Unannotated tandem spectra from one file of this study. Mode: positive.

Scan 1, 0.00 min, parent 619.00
+++ >40%: 391.1211 / 601.0480
++ 10-40%: 226.0081 / 244.0561 / 376.0544
+ <10%: 358.0558 / 373.1271 / 488.0683 / 491.0302 / 601.6814

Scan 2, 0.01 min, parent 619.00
+++ >40%: 391.1492 / 601.1458
++ 10-40%: 244.0634 / 376.1004
+ <10%: 226.0703 / 358.1085 / 373.1423 / 473.0718 / 488.1334 / 491.0778

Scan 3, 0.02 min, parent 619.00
+++ >40%: 391.1446 / 601.0933
++ 10-40%: 226.0454 / 244.0843 / 376.0894
+ <10%: 358.1015 / 373.1447 / 488.1151 / 491.0361 / 601.7010

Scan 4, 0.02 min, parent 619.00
+++ >40%: 391.1264 / 601.0836
++ 10-40%: 226.0389 / 244.0536 / 376.0845
+ <10%: 358.0737 / 373.1297 / 488.1108 / 491.0465 / 601.6851

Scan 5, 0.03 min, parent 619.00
+++ >40%: 391.1230 / 601.0640
++ 10-40%: 226.0295 / 244.0587 / 376.0594
+ <10%: 358.0665 / 373.1271 / 488.0851 / 491.0264 / 601.6797

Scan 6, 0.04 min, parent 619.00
+++ >40%: 391.1206 / 601.0864
++ 10-40%: 226.0343 / 244.0778 / 376.0747
+ <10%: 358.0764 / 373.1184 / 488.1327 / 491.0529 / 601.6914

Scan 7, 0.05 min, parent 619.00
+++ >40%: 391.1395 / 601.0759
++ 10-40%: 226.0377 / 244.0647 / 376.0745
+ <10%: 358.0779 / 373.1257 / 488.1143 / 491.0404 / 601.6899

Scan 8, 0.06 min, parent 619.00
+++ >40%: 391.1413 / 601.0906
++ 10-40%: 226.0558 / 244.0623 / 376.0859
+ <10%: 358.0804 / 373.1424 / 488.1085 / 491.0512 / 601.6946

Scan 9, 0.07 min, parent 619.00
+++ >40%: 391.1193 / 601.1277
++ 10-40%: 226.0338 / 244.0607 / 376.0886
+ <10%: 358.0986 / 373.1384 / 473.0606 / 488.1219 / 491.0475

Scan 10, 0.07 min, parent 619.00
+++ >40%: 391.1125 / 601.0717
++ 10-40%: 226.0430 / 244.0634 / 376.0706
+ <10%: 358.0669 / 373.1407 / 488.0923 / 491.0411 / 601.7164

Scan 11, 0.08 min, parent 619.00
+++ >40%: 391.1161 / 601.0576
++ 10-40%: 226.0276 / 244.0440 / 376.0363
+ <10%: 358.0489 / 373.1249 / 488.0587 / 491.0363 / 601.6838

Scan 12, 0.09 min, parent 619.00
+++ >40%: 391.1223 / 601.0905
++ 10-40%: 226.0413 / 244.0612 / 376.0506
+ <10%: 358.0570 / 373.1066 / 473.0298 / 488.0818 / 491.0144

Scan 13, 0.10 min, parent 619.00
+++ >40%: 391.1139 / 601.1165
++ 10-40%: 226.0490 / 244.0652 / 376.0889
+ <10%: 358.0599 / 373.1386 / 473.0584 / 488.1137 / 491.0628

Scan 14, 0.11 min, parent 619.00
+++ >40%: 391.1464 / 601.1184
++ 10-40%: 226.0627 / 244.0753 / 376.0847
+ <10%: 358.0455 / 373.1436 / 473.0716 / 488.1246 / 491.0683

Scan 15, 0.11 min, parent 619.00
+++ >40%: 391.1627 / 601.1376
++ 10-40%: 226.0587 / 244.0831 / 376.1030
+ <10%: 358.0954 / 373.1386 / 473.0725 / 488.1305 / 491.0598

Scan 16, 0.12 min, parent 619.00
+++ >40%: 391.1246 / 601.1263
++ 10-40%: 226.0565 / 244.0728 / 376.0858
+ <10%: 358.0764 / 373.1457 / 473.0535 / 488.0872 / 491.0526

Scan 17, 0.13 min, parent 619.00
+++ >40%: 391.1158 / 601.0669
++ 10-40%: 226.0448 / 244.0698 / 376.0770
+ <10%: 358.0668 / 373.1290 / 488.1052 / 491.0309 / 601.6755

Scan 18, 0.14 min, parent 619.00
+++ >40%: 391.1247 / 601.0902
++ 10-40%: 226.0500 / 244.0589 / 376.0797
+ <10%: 358.0830 / 373.1332 / 473.0517 / 488.0981 / 491.0289

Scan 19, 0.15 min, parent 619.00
+++ >40%: 391.1317 / 601.1376
++ 10-40%: 226.0691 / 244.0810 / 376.1024
+ <10%: 358.0926 / 373.1457 / 473.0810 / 488.1255 / 491.0820

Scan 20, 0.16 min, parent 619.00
+++ >40%: 391.1437 / 601.0880
++ 10-40%: 226.0479 / 244.0729 / 376.0558
+ <10%: 358.0835 / 373.1160 / 488.0966 / 491.0619 / 601.6882

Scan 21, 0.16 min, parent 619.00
+++ >40%: 391.1411 / 601.0741
++ 10-40%: 226.0373 / 244.0721 / 376.0761
+ <10%: 358.0832 / 373.1313 / 488.1133 / 491.0447 / 601.6866

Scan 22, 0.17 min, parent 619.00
+++ >40%: 391.1119 / 601.0964
++ 10-40%: 226.0219 / 244.0559 / 376.0717
+ <10%: 341.0944 / 358.0718 / 373.1073 / 488.0856 / 491.0418

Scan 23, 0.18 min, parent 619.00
+++ >40%: 391.1331 / 601.0713
++ 10-40%: 226.0403 / 244.0595 / 376.0773
+ <10%: 358.0804 / 373.1251 / 488.1170 / 491.0326 / 601.6937

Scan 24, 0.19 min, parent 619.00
+++ >40%: 391.1249 / 601.1151
++ 10-40%: 226.0433 / 244.0604 / 376.0775
+ <10%: 358.0801 / 373.1305 / 473.0544 / 488.0908 / 491.0503

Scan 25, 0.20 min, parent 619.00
+++ >40%: 391.1608 / 601.1421
++ 10-40%: 244.0688 / 376.1002
+ <10%: 226.0641 / 358.1073 / 373.1573 / 473.0729 / 488.1249 / 491.0774

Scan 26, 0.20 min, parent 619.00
+++ >40%: 391.1482 / 601.1171
++ 10-40%: 226.0331 / 244.0567 / 376.0793
+ <10%: 358.0847 / 373.1509 / 473.0638 / 488.1098 / 491.0573

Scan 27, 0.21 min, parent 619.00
+++ >40%: 391.1389 / 601.1134
++ 10-40%: 226.0578 / 244.0811 / 376.1059
+ <10%: 358.0958 / 373.1586 / 488.1368 / 491.0792 / 601.7667

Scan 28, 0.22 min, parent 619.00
+++ >40%: 391.1393 / 601.1035
++ 10-40%: 244.0627 / 376.0796
+ <10%: 226.0468 / 358.0616 / 373.1380 / 473.0626 / 488.1011 / 491.0471

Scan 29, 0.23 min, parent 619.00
+++ >40%: 391.1389 / 601.0863
++ 10-40%: 226.0424 / 244.0641 / 376.0849
+ <10%: 358.0767 / 373.1363 / 488.1307 / 491.0588 / 601.7662

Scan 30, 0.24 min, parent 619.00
+++ >40%: 391.1111 / 601.0574
++ 10-40%: 226.0187 / 244.0495 / 376.0478
+ <10%: 358.0508 / 373.1129 / 473.0294 / 488.0587 / 491.0191

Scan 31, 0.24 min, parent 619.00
+++ >40%: 391.1245 / 601.0746
++ 10-40%: 226.0476 / 244.0687 / 376.0576
+ <10%: 358.0734 / 373.1560 / 488.1040 / 491.0418 / 601.6986

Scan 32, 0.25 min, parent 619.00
+++ >40%: 391.1084 / 601.0688
++ 10-40%: 226.0244 / 244.0545 / 376.0788
+ <10%: 358.0311 / 373.1364 / 488.1057 / 491.0308 / 601.6877

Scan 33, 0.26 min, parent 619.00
+++ >40%: 391.1367 / 601.1342
++ 10-40%: 226.0454 / 244.0691 / 376.0797
+ <10%: 341.1008 / 358.0802 / 373.1310 / 488.1224 / 491.0270

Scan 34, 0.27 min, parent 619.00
+++ >40%: 391.1194 / 601.0739
++ 10-40%: 226.0464 / 244.0638 / 376.0674
+ <10%: 373.1321 / 473.0503 / 488.0749 / 491.0551 / 601.7061

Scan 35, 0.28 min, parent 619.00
+++ >40%: 391.1219 / 601.1315
++ 10-40%: 226.0497 / 244.0837 / 376.0945
+ <10%: 358.0881 / 373.1472 / 473.0781 / 488.1190 / 491.0383

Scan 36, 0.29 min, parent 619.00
+++ >40%: 391.1118 / 601.0557
++ 10-40%: 226.0275 / 244.0430 / 376.0617
+ <10%: 358.0626 / 373.1233 / 488.0771 / 491.0202 / 601.7656

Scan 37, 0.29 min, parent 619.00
+++ >40%: 391.1122 / 601.0990
++ 10-40%: 226.0345 / 244.0552 / 376.0637
+ <10%: 358.0547 / 373.1268 / 473.0379 / 488.0815 / 491.0233

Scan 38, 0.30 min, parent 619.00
+++ >40%: 391.1217 / 601.0912
++ 10-40%: 226.0223 / 244.0613 / 376.0620
+ <10%: 358.0512 / 373.1238 / 473.0471 / 488.0641 / 491.0382

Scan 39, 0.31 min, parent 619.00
+++ >40%: 391.1462 / 601.1461
++ 10-40%: 226.0709 / 244.0790 / 376.0914
+ <10%: 358.0926 / 373.1480 / 473.0611 / 488.1127 / 491.0685

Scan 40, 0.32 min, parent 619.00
+++ >40%: 391.1297 / 601.0764
++ 10-40%: 226.0393 / 244.0609 / 376.0562
+ <10%: 358.0759 / 373.1232 / 488.0927 / 491.0541 / 601.6943

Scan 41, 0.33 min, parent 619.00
+++ >40%: 391.1265 / 601.0684
++ 10-40%: 226.0414 / 244.0573 / 376.0760
+ <10%: 358.0752 / 373.1347 / 488.0823 / 491.0363 / 601.6891

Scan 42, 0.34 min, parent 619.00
+++ >40%: 391.1227 / 601.0721
++ 10-40%: 226.0383 / 244.0677 / 376.0699
+ <10%: 358.0663 / 373.1345 / 488.0993 / 491.0366 / 601.6751

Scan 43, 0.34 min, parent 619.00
+++ >40%: 391.1553 / 601.1477
++ 10-40%: 244.0899 / 376.1096
+ <10%: 226.0631 / 358.1071 / 373.1418 / 488.1061 / 491.0704 / 601.8129

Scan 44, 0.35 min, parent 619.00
+++ >40%: 391.1296 / 601.0735
++ 10-40%: 226.0405 / 244.0508 / 376.0518
+ <10%: 358.0472 / 373.1072 / 488.1012 / 491.0188 / 601.6736

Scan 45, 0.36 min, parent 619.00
+++ >40%: 391.1440 / 601.1132
++ 10-40%: 226.0579 / 244.0608 / 376.0961
+ <10%: 358.0770 / 373.1489 / 473.0520 / 488.1218 / 491.0311

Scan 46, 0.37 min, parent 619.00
+++ >40%: 391.1586 / 601.1639
++ 10-40%: 244.0856 / 376.1130
+ <10%: 226.0636 / 358.1075 / 373.1591 / 473.1083 / 488.1591 / 491.0727

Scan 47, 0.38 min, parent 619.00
+++ >40%: 391.1322 / 601.1351
++ 10-40%: 226.0410 / 244.0676 / 376.0863
+ <10%: 358.0862 / 373.1301 / 473.0354 / 488.1093 / 491.0413

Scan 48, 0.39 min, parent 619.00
+++ >40%: 391.1229 / 601.0773
++ 10-40%: 226.0463 / 244.0646 / 376.0644
+ <10%: 358.0671 / 373.1277 / 488.1055 / 491.0458 / 601.6951

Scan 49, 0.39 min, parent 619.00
+++ >40%: 391.1220 / 601.0687
++ 10-40%: 226.0342 / 244.0543 / 376.0715
+ <10%: 358.0550 / 373.1166 / 488.0848 / 491.0446 / 601.6984

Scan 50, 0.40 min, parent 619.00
+++ >40%: 391.1177 / 601.1132
++ 10-40%: 244.0567 / 376.0699
+ <10%: 226.0467 / 358.0677 / 373.1272 / 473.0609 / 488.1205 / 491.0375

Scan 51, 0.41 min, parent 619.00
+++ >40%: 391.1288 / 601.1068
++ 10-40%: 226.0469 / 244.0512 / 376.0523
+ <10%: 358.0656 / 373.1306 / 473.0738 / 488.1068 / 491.0362

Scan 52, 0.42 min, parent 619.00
+++ >40%: 391.1120 / 601.0477
++ 10-40%: 226.0241 / 244.0520 / 376.0492
+ <10%: 358.0607 / 373.1059 / 488.0834 / 491.0174 / 601.6785

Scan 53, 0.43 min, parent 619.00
+++ >40%: 391.1130 / 601.1290
++ 10-40%: 226.0417 / 244.0545 / 376.0702
+ <10%: 358.0506 / 373.1150 / 473.0546 / 488.1011 / 491.0231

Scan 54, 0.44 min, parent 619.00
+++ >40%: 391.1258 / 601.0641
++ 10-40%: 226.0413 / 244.0721 / 376.0624
+ <10%: 358.0605 / 373.1284 / 488.0959 / 491.0387 / 601.7804

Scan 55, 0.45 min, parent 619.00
+++ >40%: 391.1337 / 601.1259
++ 10-40%: 226.0446 / 244.0694 / 376.0739
+ <10%: 358.0732 / 373.1408 / 473.0522 / 488.1107 / 491.0386

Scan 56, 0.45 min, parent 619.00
+++ >40%: 391.1229 / 601.1267
++ 10-40%: 244.0668 / 376.0841
+ <10%: 226.0428 / 358.0834 / 373.1351 / 473.0556 / 488.1127 / 491.0619

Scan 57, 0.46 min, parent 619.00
+++ >40%: 391.1191 / 601.1036
++ 10-40%: 226.0475 / 244.0683 / 376.0781
+ <10%: 358.0659 / 373.1323 / 473.0373 / 488.1071 / 491.0368

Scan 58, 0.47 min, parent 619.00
+++ >40%: 391.1347 / 601.1228
++ 10-40%: 226.0467 / 244.0620 / 376.0929
+ <10%: 358.0640 / 373.1328 / 473.0583 / 488.1047 / 491.0417

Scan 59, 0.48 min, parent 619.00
+++ >40%: 391.1152 / 601.1110
++ 10-40%: 226.0401 / 244.0587 / 376.0639
+ <10%: 358.0714 / 373.1262 / 473.0511 / 488.0885 / 491.0372

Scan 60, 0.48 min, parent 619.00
+++ >40%: 391.1328 / 601.0798
++ 10-40%: 226.0237 / 244.0620 / 376.0588
+ <10%: 358.0625 / 373.1198 / 488.0731 / 491.0244 / 601.7847

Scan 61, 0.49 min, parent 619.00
+++ >40%: 391.1410 / 601.1534
++ 10-40%: 226.0598 / 244.0934 / 376.1074
+ <10%: 358.0745 / 373.1519 / 473.0781 / 488.1455 / 491.0599

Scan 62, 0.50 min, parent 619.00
+++ >40%: 391.1570 / 601.1332
++ 10-40%: 226.0682 / 244.0889 / 376.1022
+ <10%: 358.0937 / 373.1477 / 473.0933 / 488.1345 / 491.0797

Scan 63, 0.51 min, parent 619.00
+++ >40%: 391.1335 / 601.1277
++ 10-40%: 226.0446 / 244.0617 / 376.0867
+ <10%: 358.0765 / 373.1229 / 473.0596 / 488.0934 / 491.0468

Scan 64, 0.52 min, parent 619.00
+++ >40%: 391.1285 / 601.0570
++ 10-40%: 226.0387 / 244.0678 / 376.0537
+ <10%: 373.1141 / 473.0526 / 488.0905 / 491.0559 / 601.7047

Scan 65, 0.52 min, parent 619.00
+++ >40%: 391.1070 / 601.0883
++ 10-40%: 226.0437 / 244.0646 / 376.0593
+ <10%: 358.0730 / 373.1383 / 473.0745 / 488.1014 / 491.0215

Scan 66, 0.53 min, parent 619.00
+++ >40%: 391.1466 / 601.0851
++ 10-40%: 226.0498 / 244.0562 / 376.0787
+ <10%: 358.0735 / 373.1204 / 488.1066 / 491.0374 / 601.7657

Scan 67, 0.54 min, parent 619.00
+++ >40%: 391.1753 / 601.1405
++ 10-40%: 244.0938 / 376.1074
+ <10%: 226.0777 / 358.1110 / 373.1732 / 488.1506 / 491.0869 / 601.7896

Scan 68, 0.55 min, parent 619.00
+++ >40%: 391.1228 / 601.0756
++ 10-40%: 226.0267 / 244.0780 / 376.0585
+ <10%: 358.0703 / 373.1201 / 488.1110 / 491.0567 / 601.6836

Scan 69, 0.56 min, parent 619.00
+++ >40%: 391.1095 / 601.1191
++ 10-40%: 226.0382 / 244.0523 / 376.0838
+ <10%: 358.0807 / 373.1268 / 473.0482 / 488.0968 / 491.0477

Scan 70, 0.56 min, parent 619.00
+++ >40%: 391.1309 / 601.0740
++ 10-40%: 226.0399 / 244.0517 / 376.0716
+ <10%: 358.0529 / 373.1119 / 488.0801 / 491.0356 / 601.6964

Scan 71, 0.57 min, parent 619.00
+++ >40%: 391.1361 / 601.1145
++ 10-40%: 226.0435 / 244.0702 / 376.0759
+ <10%: 358.0648 / 373.1222 / 473.0616 / 488.0951 / 491.0464

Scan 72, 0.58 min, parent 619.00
+++ >40%: 391.1465 / 601.1068
++ 10-40%: 226.0650 / 244.0634 / 376.0817
+ <10%: 358.0644 / 373.1465 / 473.0566 / 488.1152 / 491.0598

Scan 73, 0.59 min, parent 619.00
+++ >40%: 391.1323 / 601.0857
++ 10-40%: 226.0488 / 244.0674 / 376.0848
+ <10%: 358.0866 / 373.1343 / 488.1333 / 491.0327 / 601.6912

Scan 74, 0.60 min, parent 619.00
+++ >40%: 391.1527 / 601.1381
++ 10-40%: 226.0547 / 244.0691 / 376.0878
+ <10%: 358.0672 / 373.1421 / 473.0605 / 488.1184 / 491.0638

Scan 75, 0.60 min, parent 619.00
+++ >40%: 391.1205 / 601.1182
++ 10-40%: 226.0476 / 244.0728 / 376.0567
+ <10%: 358.0883 / 373.1380 / 473.0517 / 488.0939 / 491.0470

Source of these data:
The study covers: Serratia, Stenotrophomonas, Pantoea, Xenorhabdus
MS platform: LTQ Velos
Material: bacterial culture extract
Study: Desferrioxamine from 9 bacteria in insects that feed from cycads
